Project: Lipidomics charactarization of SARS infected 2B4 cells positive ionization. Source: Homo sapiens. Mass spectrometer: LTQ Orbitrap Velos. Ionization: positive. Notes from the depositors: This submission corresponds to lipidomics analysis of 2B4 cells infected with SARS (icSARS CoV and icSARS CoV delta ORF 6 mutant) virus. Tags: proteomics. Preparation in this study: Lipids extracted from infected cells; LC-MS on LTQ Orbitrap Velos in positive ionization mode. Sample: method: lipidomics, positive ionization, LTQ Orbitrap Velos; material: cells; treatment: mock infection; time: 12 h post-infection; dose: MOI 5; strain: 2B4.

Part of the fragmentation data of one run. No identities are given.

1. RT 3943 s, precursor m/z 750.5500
184.0717 6
359.2556 6
361.2576 18
364.2437 100
365.2700 8
386.3522 3
387.2783 48
390.2653 68
392.2828 23
609.5521 12
626.6638 4
707.5889 6
732.5763 32
733.6005 3

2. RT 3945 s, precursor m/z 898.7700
549.5145 8
550.5231 20
551.5229 19
576.5406 15
577.5349 20
598.5154 10
599.5291 14
625.5306 9
626.5573 7
627.5504 9
652.5814 7
653.5722 12
863.7625 6
881.7941 100

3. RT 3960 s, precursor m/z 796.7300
495.4924 19
496.4861 51
497.4554 48
521.5030 12
522.5001 40
523.4993 59
524.5041 23
525.5078 26
549.5163 19
550.5249 72
551.5190 100
578.5704 19
579.5634 30
779.7189 25

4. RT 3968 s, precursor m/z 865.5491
339.9709 11
473.4968 54
491.5076 100
848.4186 11

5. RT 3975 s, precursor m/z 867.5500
339.9595 9
340.9510 6
341.9507 8
473.4696 48
474.5162 29
475.5117 54
491.5211 70
492.5187 51
493.5093 100
782.5865 25
807.6763 3
808.7542 6
849.6660 9
850.5178 21

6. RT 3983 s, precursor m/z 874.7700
551.5261 5
573.5288 13
574.5283 38
575.5312 60
576.5269 30
577.5463 39
601.5566 20
602.5540 40
603.5571 55
604.5404 5
605.5579 6
619.5184 5
839.7838 14
857.8027 100

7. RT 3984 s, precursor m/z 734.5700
184.0217 100
184.9123 5
186.0027 2
406.2838 3
463.3197 8
701.6176 13
716.6559 4
717.6229 11
719.4523 4

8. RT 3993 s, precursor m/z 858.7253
184.0110 100
282.9707 12
537.5060 59
549.4911 19
563.5358 12
577.5595 19
585.5123 16
589.5468 12
599.5518 18
601.5550 11
603.5521 12
717.7321 10
840.8105 10
841.7655 71

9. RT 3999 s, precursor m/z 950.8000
311.2194 4
312.2069 5
340.2509 3
602.5482 5
603.5795 39
604.5748 100
605.5480 95
606.1741 5
649.5469 6
650.5635 20
651.5535 25
677.5810 3
915.9152 5
933.8218 84

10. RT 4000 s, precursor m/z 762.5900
184.0278 100
185.0307 23
186.0256 10
378.2770 3
577.5725 31
621.7097 3
744.5223 3

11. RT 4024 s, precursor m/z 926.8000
576.5394 8
577.5170 9
578.5348 7
579.5670 11
580.5546 9
599.5179 6
604.5947 11
605.5688 12
626.5725 12
627.5754 15
653.5941 8
655.6211 6
671.5342 6
909.8393 100

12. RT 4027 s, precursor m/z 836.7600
536.4837 42
537.4995 58
549.5121 25
550.5040 55
551.4986 59
562.5030 49
563.5194 100
564.5043 66
565.5240 92
577.5578 45
578.5198 31
579.5461 48
651.5640 70
819.7661 44

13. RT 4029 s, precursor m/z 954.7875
605.6215 6
609.6170 6
625.5126 19
626.5613 21
653.5648 6
654.5426 9
655.6101 6
670.5424 9
672.4871 11
673.5314 33
697.5427 8
936.9487 6
937.8502 40
954.7914 100

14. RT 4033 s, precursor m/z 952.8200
602.5688 2
603.5646 8
604.5734 22
605.5732 20
651.5593 7
652.5853 26
653.5723 31
917.8510 5
935.8582 100

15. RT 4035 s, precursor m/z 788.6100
183.9871 100
184.9430 6
524.4078 2
559.5000 2
603.5577 38
647.5688 5
729.6066 6
745.5559 3
770.7125 3
771.6409 2

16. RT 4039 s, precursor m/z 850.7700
549.5353 38
550.5195 100
551.5065 89
575.5121 6
576.5367 18
577.5431 41
578.5406 22
579.5502 22
603.5562 9
604.5541 34
605.5786 39
832.7451 12
833.7877 28

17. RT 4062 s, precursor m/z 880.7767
535.5182 16
575.5119 4
576.5228 3
597.5151 40
598.5090 32
599.5320 16
600.5248 11
623.5284 21
624.5226 15
625.5240 15
626.5449 11
821.7552 3
863.7890 8
880.7758 100

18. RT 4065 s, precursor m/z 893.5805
339.9207 9
375.4202 2
501.5594 68
519.5452 100
611.5254 4
636.5490 2
808.6673 4
875.9440 5
876.6160 9

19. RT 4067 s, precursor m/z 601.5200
149.0731 12
163.0768 14
245.1996 26
247.1871 13
263.1867 64
265.2150 71
319.2414 100
321.2018 20
337.2519 21
339.2642 53
509.4847 17
527.5034 47
545.5056 52
583.5296 15

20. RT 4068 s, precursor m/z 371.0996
91.0572 15
111.0437 6
129.0540 3
149.0445 7
167.0550 5
266.9977 5
268.9777 8
281.0504 5
285.0084 100
299.0602 6
301.0579 3
339.0391 2
355.0683 23

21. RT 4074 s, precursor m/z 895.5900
339.9380 11
501.5416 48
502.5536 31
503.5204 64
519.5048 71
520.5316 50
521.5302 100
550.6002 7
613.5909 10
635.5691 7
639.5903 8
810.6219 10
877.8502 17
878.7365 19

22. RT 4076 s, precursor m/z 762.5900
184.0013 100
184.9848 24
186.0326 11
378.3227 4
577.5453 22
621.5701 4
744.6111 2

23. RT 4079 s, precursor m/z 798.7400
459.2479 2
460.2822 2
496.4948 6
497.5041 6
523.5475 29
524.5417 95
525.5095 100
526.1783 4
551.5609 15
552.5670 55
553.5578 73
581.5721 3
739.5358 2

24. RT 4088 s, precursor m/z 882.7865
91.9067 5
184.0726 100
283.0182 19
286.9864 12
292.8223 6
313.2472 7
468.4744 6
495.3444 6
503.3854 5
543.9257 7
545.4587 6
716.2854 6
789.0110 6
836.6740 7

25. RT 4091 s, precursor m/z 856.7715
184.0072 2
509.5023 68
510.2263 3
535.5394 8
573.5302 3
583.5048 3
597.5131 11
598.5312 3
599.5223 8
601.5394 3
611.5833 31
839.7676 100
840.4713 4
856.7727 4

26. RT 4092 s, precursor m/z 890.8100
576.5403 6
577.5587 8
589.5759 27
590.5736 86
591.5598 100
592.5168 4
603.5800 14
604.5729 43
605.5735 51
617.5910 4
618.6077 7
619.5948 9
855.8289 3
873.8294 49

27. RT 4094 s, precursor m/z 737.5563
183.9651 21
263.2104 48
475.2729 12
509.7466 6
519.3745 6
591.6226 11
601.4047 8
602.4453 7
613.5329 13
663.5187 21
664.5167 7
704.5462 13
719.6790 100
720.7803 15

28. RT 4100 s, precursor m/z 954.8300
603.5840 6
604.5916 16
605.5724 18
607.6049 6
608.6109 6
627.5905 14
653.6058 7
654.6027 21
655.6027 25
671.5479 13
673.5512 9
919.8425 5
937.1804 5
937.8693 100

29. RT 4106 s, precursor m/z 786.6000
184.0023 100
185.0873 2
522.3535 3
768.6506 2

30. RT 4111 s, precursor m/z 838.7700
537.5325 18
538.5297 36
539.5403 33
550.5463 16
551.5388 31
552.5563 41
553.5433 42
563.5763 27
564.5580 87
565.5446 100
578.5612 24
579.5729 32
593.5859 17
821.8049 19

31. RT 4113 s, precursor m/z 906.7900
573.5866 19
574.5180 33
600.5352 21
604.6647 14
605.6574 24
606.5961 28
607.5654 20
622.5464 20
623.5328 22
624.5522 26
625.5722 15
649.5555 85
650.5419 100
889.8289 22

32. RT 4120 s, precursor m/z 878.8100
550.5328 3
551.5331 4
577.5974 31
578.5824 93
579.5573 100
580.4480 3
603.5841 9
604.5891 38
605.5944 50
606.6133 2
633.6076 3
861.8412 28

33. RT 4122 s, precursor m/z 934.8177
157.8713 18
184.0720 29
283.0175 75
286.9894 100
289.7720 18
426.8299 18
427.1210 20
430.2986 19
479.7899 18
553.4677 19
652.5416 27
672.5875 18
688.9675 21
794.7764 22

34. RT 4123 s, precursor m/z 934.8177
286.9878 27
589.6026 58
606.6462 18
629.6843 22
630.6293 25
649.6014 39
650.5909 41
651.6082 48
652.6190 69
653.5683 16
674.6160 49
675.6595 34
917.0309 19
917.8616 100

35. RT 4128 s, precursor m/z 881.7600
571.5685 3
577.5571 11
599.5402 100
600.5327 14
603.5743 5
624.5547 4
625.5569 49
626.5558 7
627.5518 2

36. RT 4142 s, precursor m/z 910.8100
282.9904 23
579.5814 19
580.5532 31
625.5808 20
626.5491 43
627.5449 24
628.5496 27
649.5296 20
650.5341 100
653.6365 17
654.5668 26
892.7675 28
893.8113 17
910.8139 89

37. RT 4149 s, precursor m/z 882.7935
537.5435 21
538.5552 31
579.5515 5
598.5350 4
599.5241 18
600.5273 38
601.5220 16
610.6144 5
625.5439 12
626.5486 32
627.5431 12
628.5500 4
866.8068 22
882.7972 100

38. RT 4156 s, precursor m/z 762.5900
184.0124 100
185.0312 23
186.0398 9
378.2728 3
577.5413 19
621.6436 2
744.6170 2

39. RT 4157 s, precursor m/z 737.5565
184.0549 41
185.0355 23
263.2142 80
301.2753 12
378.3205 12
475.3479 42
593.4717 12
601.6930 19
663.5913 36
664.6526 24
677.8914 14
702.5999 10
719.6353 100
720.5361 15

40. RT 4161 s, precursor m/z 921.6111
340.0534 9
529.6631 14
530.6092 77
547.6275 21
548.6161 100
577.6196 36
623.6120 6
625.6089 17
626.5505 16
639.5585 30
640.5698 30
904.3318 6
905.1469 7
905.7488 23

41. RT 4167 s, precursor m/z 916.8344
589.5390 13
603.5744 55
617.5699 100
618.3074 3
631.6203 11
633.5564 2
634.5493 5
645.6117 2
899.8322 33

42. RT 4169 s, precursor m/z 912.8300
283.0123 20
554.5539 14
565.6597 11
605.6232 12
606.6535 15
627.5708 58
628.5776 100
629.5879 16
630.5639 29
631.6039 13
652.5648 69
656.6263 27
894.8491 98
895.8288 70

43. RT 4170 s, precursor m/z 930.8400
578.5797 5
579.5923 4
605.5996 8
606.6017 18
607.6019 18
627.5753 5
628.5870 21
629.5844 28
630.6071 18
631.5995 22
656.5884 4
657.6222 6
895.8604 16
913.8702 100

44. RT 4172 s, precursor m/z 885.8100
537.5510 23
538.5604 35
564.5803 7
601.5505 12
603.5677 6
611.5866 7
612.5963 17
625.6500 7
626.5653 6
628.5887 5
629.5815 6
867.8274 10
868.8241 100
885.8000 5

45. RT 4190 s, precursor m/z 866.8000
553.5262 18
564.5402 37
565.5413 59
566.5455 59
567.5511 61
578.5477 54
579.5500 72
580.5696 18
581.5623 21
591.5547 20
592.5542 80
593.5568 100
849.8094 26
866.7982 32

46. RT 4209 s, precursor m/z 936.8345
591.5671 8
604.6006 2
625.5269 9
626.5244 19
632.6172 3
651.6449 2
652.5767 2
653.5793 15
654.5832 36
676.5663 2
679.6216 2
680.6196 2
919.8895 6
936.8375 100

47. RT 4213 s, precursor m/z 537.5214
141.1297 13
155.1221 20
169.1292 11
225.1838 35
239.2431 11
263.2787 15
281.1823 91
282.1905 18
297.3203 17
504.0514 23
505.1700 11
518.8047 6
520.0712 100
521.0944 31

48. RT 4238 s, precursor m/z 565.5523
141.1208 19
155.1144 23
169.2111 29
183.1691 19
225.1782 34
239.1734 65
253.2083 72
267.3302 21
281.2420 89
291.2585 30
297.3051 19
309.2962 100
547.3804 32
548.3845 31

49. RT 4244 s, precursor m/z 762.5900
184.0140 100
185.0082 29
186.0537 10
378.3013 4
577.5715 20
744.7066 4

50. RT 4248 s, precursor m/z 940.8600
579.7494 5
580.6838 8
591.6663 7
592.6053 16
593.6841 15
613.6359 7
619.6129 5
641.7515 7
655.6258 7
656.5753 14
659.6640 10
684.7655 11
922.7868 34
923.8906 100

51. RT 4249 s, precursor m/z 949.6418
340.1363 7
557.6506 28
558.6279 88
575.6769 30
576.6439 100
603.5551 22
605.5908 57
649.6761 5
651.5367 19
653.5430 5
667.6227 8
668.6489 8
932.8006 7
933.8856 49

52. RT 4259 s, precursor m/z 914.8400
566.6900 20
567.7322 16
608.6786 16
629.7262 13
630.6006 34
631.5631 14
632.7841 20
641.6728 14
654.6209 17
658.6921 14
659.5645 20
896.8890 73
897.8389 87
914.8438 100

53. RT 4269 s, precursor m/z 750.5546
184.0219 3
266.3235 3
359.2554 9
361.2999 19
364.2776 100
365.2571 8
366.3976 3
387.2891 47
390.2715 71
392.3950 24
609.5956 15
626.5803 4
707.5383 2
732.5782 36

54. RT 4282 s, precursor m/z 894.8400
579.5531 21
580.5522 23
581.5719 19
591.5865 25
592.5744 81
593.5619 100
594.5881 47
595.5571 46
606.5928 38
607.5844 48
620.7026 23
621.6760 33
877.7614 24
894.8502 49

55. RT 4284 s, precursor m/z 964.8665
598.6241 20
599.6003 13
600.6714 18
619.6133 86
625.5389 20
626.6058 30
654.5685 15
660.6967 17
681.6199 28
682.6236 100
707.6496 17
708.6454 23
709.7429 13
947.8849 60

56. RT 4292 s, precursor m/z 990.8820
623.5268 19
624.5742 39
625.5255 16
645.6909 100
705.7084 16
706.7838 43
707.7018 17
708.6160 41
709.7017 18
710.7227 24
719.7360 15
734.7277 32
735.6378 14
973.8903 66

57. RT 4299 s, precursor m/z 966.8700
619.6488 10
620.6983 20
621.5945 34
635.7083 9
636.6483 8
638.2546 13
653.8375 8
665.6719 8
682.7119 11
684.4495 8
710.7463 7
881.7670 10
949.2581 28
949.9305 100

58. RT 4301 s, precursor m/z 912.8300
574.5139 5
599.5217 7
600.5544 13
601.5411 7
602.5837 18
605.6619 6
606.6929 11
627.5644 48
628.5882 100
629.6182 17
630.6035 36
652.5824 10
655.6129 13
656.7000 34

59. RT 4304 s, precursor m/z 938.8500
593.5851 20
625.5593 6
626.5355 9
627.6100 3
628.6074 7
653.5345 7
654.5585 13
655.5747 12
656.5813 22
678.6140 3
682.6100 7
684.6730 4
921.8816 12
938.8429 100

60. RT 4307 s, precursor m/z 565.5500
127.1152 17
141.1133 19
155.1035 27
169.1503 26
183.1848 21
197.0994 23
239.2491 22
281.2202 51
291.2844 38
297.2933 34
309.2592 100
341.3206 18
547.4571 19
548.3870 21

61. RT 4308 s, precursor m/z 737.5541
184.0307 20
247.1697 13
263.2260 100
297.2764 11
301.2811 22
475.3583 45
591.5869 11
601.6541 29
613.5536 36
663.5161 85
664.5356 19
719.5811 54
720.6696 14
721.5862 13

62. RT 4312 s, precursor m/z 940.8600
565.5433 5
591.6327 17
593.6866 8
594.6660 13
595.6832 15
619.7336 7
639.7101 9
656.7167 6
658.6271 9
855.8557 8
881.0057 5
922.6689 11
923.8758 100
940.8695 68

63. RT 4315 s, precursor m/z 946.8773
549.5364 15
563.5294 39
577.5458 59
591.5738 33
605.5689 37
619.6033 24
633.6259 27
645.6127 44
647.6285 100
659.6576 22
661.6560 32
673.6577 67
929.8701 54
946.8841 68

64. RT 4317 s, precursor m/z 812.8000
184.0006 46
185.0386 6
475.3707 5
538.5838 10
539.5499 16
567.5945 5
605.6857 6
627.5723 100
632.6667 6
725.6171 6
753.6295 14
754.6441 6
794.5372 5
795.6230 13

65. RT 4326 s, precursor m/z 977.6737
319.2332 3
333.3471 3
340.0491 7
487.6564 3
585.6739 100
597.6178 6
603.6457 93
611.6118 4
646.6776 3
695.6352 7
697.7238 3
721.6860 3
959.7510 7
960.7177 6

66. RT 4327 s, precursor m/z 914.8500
283.0990 9
601.5952 7
608.7745 6
615.6272 5
628.6550 4
629.5697 14
630.6140 9
631.6024 8
632.7317 6
635.8362 5
654.6631 17
896.8401 6
897.8792 18
914.8583 100

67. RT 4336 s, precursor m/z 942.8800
593.6799 14
594.6699 7
595.7039 17
608.7702 6
615.7305 12
629.5349 7
660.8184 8
661.7767 6
686.8959 7
696.7195 7
857.7094 12
925.1591 38
925.9064 100
927.1644 6

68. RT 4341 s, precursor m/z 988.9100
577.5630 5
578.5309 4
603.5634 15
604.5696 44
605.5764 40
633.5907 6
661.7839 6
686.6625 4
687.6404 21
688.6766 77
689.6906 100
715.7469 7
717.7343 5
971.9318 53

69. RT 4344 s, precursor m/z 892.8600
565.5521 11
577.5911 16
579.5321 24
591.6221 100
592.6787 24
593.6176 74
605.6248 60
607.5900 16
618.8864 12
619.7097 46
756.6523 13
761.6569 37
874.9644 13
875.8359 31

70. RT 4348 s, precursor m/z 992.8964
598.7200 7
625.5856 28
626.5625 31
628.6190 8
647.6757 100
688.7031 11
708.5687 11
709.6300 34
710.7222 83
711.6997 12
719.6175 8
735.7185 7
736.7547 10
975.8867 73

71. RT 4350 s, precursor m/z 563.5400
121.0700 11
123.1147 9
135.0623 13
137.1205 9
149.0654 11
163.1085 10
219.1869 8
237.1933 8
265.2450 10
281.2232 32
289.2550 48
297.3259 9
307.2951 100
545.5369 11

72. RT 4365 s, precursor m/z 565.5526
141.0913 20
155.1277 28
169.1098 30
183.1468 24
197.1320 16
225.2857 10
239.1906 27
253.2318 49
281.2308 28
291.3059 32
297.2747 31
309.3695 100
547.5070 17
565.5441 49

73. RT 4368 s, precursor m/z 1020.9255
651.6705 4
653.6511 4
663.6874 26
673.7790 41
674.7543 4
675.8062 4
719.8010 9
721.7538 20
735.6364 4
739.7133 3
935.6869 7
936.8050 3
1003.3845 16
1004.0430 100

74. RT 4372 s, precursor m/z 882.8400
551.5339 5
552.5266 14
553.5474 14
579.5754 27
580.5729 96
581.5436 100
582.1734 4
607.6013 11
608.6097 44
609.5869 55

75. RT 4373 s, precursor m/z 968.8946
599.3825 7
622.6129 21
623.7554 24
640.3085 13
663.7278 8
667.6449 15
669.7032 7
683.7335 12
686.6097 11
887.1244 8
909.3190 9
934.0176 13
950.7906 13
951.9648 100

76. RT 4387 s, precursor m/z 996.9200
627.6776 25
628.5878 12
647.9234 11
648.7198 19
649.7159 18
668.0588 9
669.4608 21
690.8162 12
742.7538 9
840.8824 8
860.8384 14
912.8426 11
978.5095 10
979.7415 100

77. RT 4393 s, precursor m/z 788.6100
184.0110 100
185.0135 4
460.0123 2
524.4009 3
603.5687 19
647.6294 4
729.6526 5
745.5342 3
770.7425 5

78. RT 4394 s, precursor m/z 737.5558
184.1723 42
213.1731 14
241.2215 17
263.2460 96
301.2546 14
303.3355 17
475.3618 18
597.5209 20
601.4515 27
613.7200 23
663.4619 100
664.5451 25
719.5790 52
720.6335 33

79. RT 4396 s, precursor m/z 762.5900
184.0236 100
184.9959 24
186.0073 11
378.3841 5
577.6091 12
621.6268 2
719.5004 2
744.8495 2

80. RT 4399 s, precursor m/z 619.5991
135.0573 9
137.1305 8
149.0913 7
151.1345 7
219.1315 7
247.2551 8
275.2527 8
309.3380 8
337.3320 9
345.3337 50
363.3493 100
373.4384 33
391.4061 59
601.5378 7

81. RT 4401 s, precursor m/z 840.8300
236.0456 18
538.6448 12
553.5953 16
565.6743 29
566.5861 97
567.6334 97
655.6298 100
725.6168 9
755.5874 9
756.6050 18
781.6950 24
782.7477 22
822.8415 15
823.7178 34

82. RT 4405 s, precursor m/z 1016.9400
603.5762 18
604.5967 47
605.5859 40
606.7154 6
607.6757 6
632.6094 13
633.6943 9
688.6801 10
689.6802 15
714.6896 9
715.7066 26
716.7103 80
717.7182 100
999.9981 53

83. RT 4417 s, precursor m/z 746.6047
184.0089 100
184.8332 2
605.5789 77
703.4830 13
728.6594 2
729.6472 2

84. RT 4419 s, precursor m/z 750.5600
184.0335 3
359.3113 5
361.2777 20
364.2537 100
365.2517 5
366.2307 4
385.3086 3
387.2606 49
390.2742 70
392.2764 21
609.6139 12
626.6381 3
707.6651 5
732.6587 37

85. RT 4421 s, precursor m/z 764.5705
102.1273 40
121.0940 3
144.9488 3
171.1797 4
184.0726 100
185.0760 22
186.0769 10
249.1000 3
312.8952 3
357.0161 3
698.5109 3
741.4316 3

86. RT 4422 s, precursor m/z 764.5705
184.0112 42
184.9675 9
186.0374 6
378.3731 20
387.3259 7
493.5873 8
521.5213 19
579.5570 8
623.5776 100
663.5201 7
705.5872 7
721.4745 7
729.3693 5
746.7407 26

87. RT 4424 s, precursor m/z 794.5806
184.0362 68
457.3438 4
495.5667 12
509.5453 6
521.4993 22
523.5161 62
535.5912 8
537.5915 7
549.5928 19
551.4577 8
653.6136 100
735.5967 22
776.5195 6
777.7155 10

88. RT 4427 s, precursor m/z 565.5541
169.1944 22
183.1597 31
197.2210 21
225.2690 20
239.2759 16
253.2104 44
281.2562 77
291.3108 27
297.2042 22
309.2588 100
325.2712 19
547.5562 27
548.3725 22
565.5569 76

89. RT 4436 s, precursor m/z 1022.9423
654.8354 3
655.5825 3
664.7491 8
665.7803 9
675.7074 39
677.8431 6
691.7499 4
692.8217 12
721.8784 4
749.7410 4
937.9349 5
1004.8563 6
1005.9656 100
1006.7364 4

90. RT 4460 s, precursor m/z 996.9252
416.6842 5
611.6148 6
628.6804 4
629.6124 4
649.7179 47
650.8432 4
675.8170 6
711.8508 4
723.7677 22
737.7371 4
911.7483 8
938.5078 4
955.1053 3
980.0197 100

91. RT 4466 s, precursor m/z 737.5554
184.0457 38
263.2112 79
369.3697 26
381.4197 12
425.4393 28
475.3439 40
591.6664 27
601.4629 27
613.6216 26
639.6080 17
663.5496 100
664.5673 36
719.6282 45
720.7461 23
